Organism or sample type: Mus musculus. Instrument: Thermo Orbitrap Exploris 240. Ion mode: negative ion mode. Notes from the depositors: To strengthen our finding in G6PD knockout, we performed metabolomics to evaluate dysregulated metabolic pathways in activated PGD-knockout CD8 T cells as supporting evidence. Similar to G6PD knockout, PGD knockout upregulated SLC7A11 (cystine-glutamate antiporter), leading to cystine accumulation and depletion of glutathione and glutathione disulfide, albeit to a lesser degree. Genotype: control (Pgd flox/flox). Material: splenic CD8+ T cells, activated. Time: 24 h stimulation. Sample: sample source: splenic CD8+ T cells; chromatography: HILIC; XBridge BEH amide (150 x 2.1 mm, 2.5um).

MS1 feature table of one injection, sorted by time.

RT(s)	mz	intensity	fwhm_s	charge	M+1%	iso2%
232	278.073	6.0e4	8	-	-	-
232	314.216	5.3e4	10	1	15	-
232	157.872	4.6e4	11	-	-	-
232	282.067	3.8e4	7	-	-	-
233	125.900	3.2e5	23	-	-	-
233	155.874	9.5e4	14	-	-	-
233	128.999	8.0e4	11	-	-	-
233	166.016	5.0e4	45	-	-	-
233	130.996	4.9e4	8	-	-	-
233	447.134	3.4e4	12	1	26	-
234	293.176	5.2e5	8	1	17	-
234	158.061	3.3e5	16	1	8	-
234	213.186	3.0e5	8	1	11	-
234	136.863	2.9e5	14	-	-	-
234	172.992	1.5e5	8	-	-	-
234	165.021	5.8e4	40	-	-	-
234	329.153	4.9e4	7	1	27	32
234	164.035	3.9e4	8	-	-	-
235	225.796	2.4e5	12	-	-	-
235	130.931	1.8e5	10	-	-	-
235	146.025	7.9e4	10	-	-	-
235	119.976	7.2e4	13	-	-	-
235	194.049	4.9e4	6	-	-	-
235	520.107	4.5e4	7	-	-	-
235	265.148	4.3e4	32	-	-	-
236	185.155	4.9e5	6	1	9	-
236	223.798	4.8e5	13	-	-	-
236	352.040	4.1e5	5	2	34	-
236	221.801	3.2e5	12	-	-	-
236	179.035	2.7e5	6	-	-	-
236	244.138	2.3e5	5	1	13	-
236	116.935	1.4e5	19	-	-	-
236	162.056	5.9e4	8	-	-	-
236	357.100	5.7e4	7	-	-	-
236	214.833	5.4e4	16	-	-	-
236	153.982	4.7e4	13	-	-	-
236	167.020	4.7e4	8	-	-	-
236	227.794	4.4e4	12	-	-	-
236	417.321	3.7e4	17	-	-	-
236	146.908	3.6e4	11	-	-	-
